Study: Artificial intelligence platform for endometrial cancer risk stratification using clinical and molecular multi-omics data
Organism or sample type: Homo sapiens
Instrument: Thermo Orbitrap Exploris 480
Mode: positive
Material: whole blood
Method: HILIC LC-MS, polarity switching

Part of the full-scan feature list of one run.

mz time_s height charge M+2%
177.087 440 1.4e7 - -
673.116 440 9.6e6 1 -
711.063 440 9.0e6 - -
651.134 441 1.7e7 1 -
235.093 441 1.6e7 - -
727.028 441 7.2e6 - -
315.079 442 3.1e9 1 2
667.099 442 4.5e7 1 -
629.152 442 2.1e7 1 -
981.171 442 6.2e6 - -
705.046 442 1.7e7 - -
959.190 442 6.5e6 1 -
293.098 444 2.8e9 1 2
623.135 444 2.9e8 1 7
645.117 444 1.2e8 1 7
683.064 444 7.1e7 1 -
247.093 444 3.8e7 1 -
991.120 444 2.8e7 1 11
496.064 444 1.2e7 2 -
975.154 444 1.1e7 1 -
699.030 444 1.1e7 - -
73.454 444 7.8e6 - -
331.044 444 4.0e8 1 3
160.060 444 2.3e8 1 -
661.082 444 2.1e8 1 7
132.066 444 8.4e7 1 -
1013.102 444 1.6e7 1 14
114.055 444 1.4e7 - -
86.060 444 1.2e7 - -
997.137 444 1.2e7 - -
305.066 444 1.1e7 - -
88.039 444 1.0e7 - -
627.127 444 7.5e6 - -
315.055 445 1.7e7 - -
665.075 445 1.1e7 - -
287.055 446 3.0e7 1 -
372.071 446 2.4e7 1 -
349.055 446 1.3e7 - -
335.038 446 1.2e7 - -
353.027 447 1.3e8 1 -
375.008 447 4.8e7 1 -
177.087 447 1.1e7 - -
396.990 448 1.9e7 - -
711.063 448 7.2e6 1 -
359.044 448 3.0e7 1 -
381.026 448 1.6e7 1 -
403.008 448 8.8e6 1 -
478.993 448 7.6e6 1 -
104.992 450 1.9e7 1 -
268.999 450 1.1e7 1 -
236.998 450 7.4e6 1 -
156.077 451 6.8e6 1 -
128.953 452 2.9e7 1 1
186.995 452 8.4e6 1 -
164.930 457 1.4e7 - -
186.912 457 6.2e6 - -
142.948 467 6.2e6 - -
128.954 478 1.0e7 - -
337.172 481 9.9e6 1 -
203.150 529 6.2e7 1 -
116.071 532 2.8e7 1 -
346.009 532 1.9e7 1 -
133.097 532 1.1e7 1 -
302.020 532 8.2e6 1 2
70.065 532 7.6e6 1 -
115.087 532 7.2e6 1 -
175.119 541 1.4e8 1 -
84.081 547 1.5e7 - -
130.086 549 3.7e7 - -
147.113 551 3.7e7 1 -
189.135 551 2.7e7 1 -
84.081 552 2.7e7 1 -
315.080 557 4.1e7 1 -
293.098 557 2.0e7 1 -
235.093 557 1.3e7 1 -
331.044 557 8.1e6 - -
189.160 559 2.1e7 1 -
161.128 561 1.2e7 1 -
118.086 569 6.4e6 - -
175.144 573 1.1e7 1 -
74.096 640 6.3e6 - -
74.096 647 1.2e7 - -
74.096 650 1.2e7 - -
74.096 653 1.3e7 - -
74.096 657 1.3e7 - -
74.096 664 1.4e7 - -
74.096 666 1.4e7 - -
74.096 670 1.3e7 - -
74.096 672 1.4e7 - -
74.096 677 1.5e7 - -
74.096 681 1.4e7 - -
74.096 686 1.5e7 1 -
74.096 704 1.5e7 - -
